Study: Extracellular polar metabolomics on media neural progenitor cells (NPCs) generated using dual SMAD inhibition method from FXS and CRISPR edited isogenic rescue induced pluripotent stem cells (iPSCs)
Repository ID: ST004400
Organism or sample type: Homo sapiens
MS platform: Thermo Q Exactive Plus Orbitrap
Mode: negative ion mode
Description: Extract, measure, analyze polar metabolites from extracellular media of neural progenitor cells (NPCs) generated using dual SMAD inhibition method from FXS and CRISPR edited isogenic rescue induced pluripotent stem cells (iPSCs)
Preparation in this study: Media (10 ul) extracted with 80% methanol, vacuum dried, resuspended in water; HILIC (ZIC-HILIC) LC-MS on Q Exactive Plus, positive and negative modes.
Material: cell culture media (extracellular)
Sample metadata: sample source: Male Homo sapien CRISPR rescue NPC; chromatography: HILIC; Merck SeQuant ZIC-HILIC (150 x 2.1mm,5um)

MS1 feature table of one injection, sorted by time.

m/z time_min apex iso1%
344.130 3.73 6.1e4 -
194.939 3.75 1.7e5 -
122.060 3.75 1.5e5 -
144.066 3.75 1.2e5 -
125.899 3.75 6.9e4 -
153.997 3.75 6.0e4 -
126.055 3.77 1.2e5 -
228.033 3.77 1.1e5 10
131.044 3.77 6.9e4 -
149.994 3.79 7.3e4 -
136.014 3.82 5.8e4 -
94.040 3.84 8.8e4 -
114.027 3.84 6.3e4 -
153.018 3.84 6.2e4 -
115.014 3.87 8.9e4 -
106.044 3.87 6.6e4 -
141.029 3.87 5.9e4 -
255.089 3.87 1.7e5 -
257.078 3.91 9.6e4 -
178.073 3.94 8.6e4 -
153.066 3.94 8.0e4 -
158.054 3.94 7.7e4 -
122.054 3.94 7.0e4 -
121.059 3.94 7.0e4 -
192.077 3.94 6.6e4 -
165.018 3.94 6.5e4 -
132.038 3.94 6.4e4 -
175.025 3.94 6.4e4 -
206.068 3.94 5.9e4 -
188.935 3.96 2.9e5 -
212.075 3.96 1.3e5 -
100.998 3.96 7.8e4 -
162.959 3.96 6.1e4 -
97.003 3.99 1.1e5 -
140.045 3.99 8.6e4 -
134.972 3.99 8.2e4 -
121.003 3.99 7.4e4 -
79.029 3.99 7.3e4 -
206.046 3.99 6.5e4 -
139.014 3.99 6.5e4 -
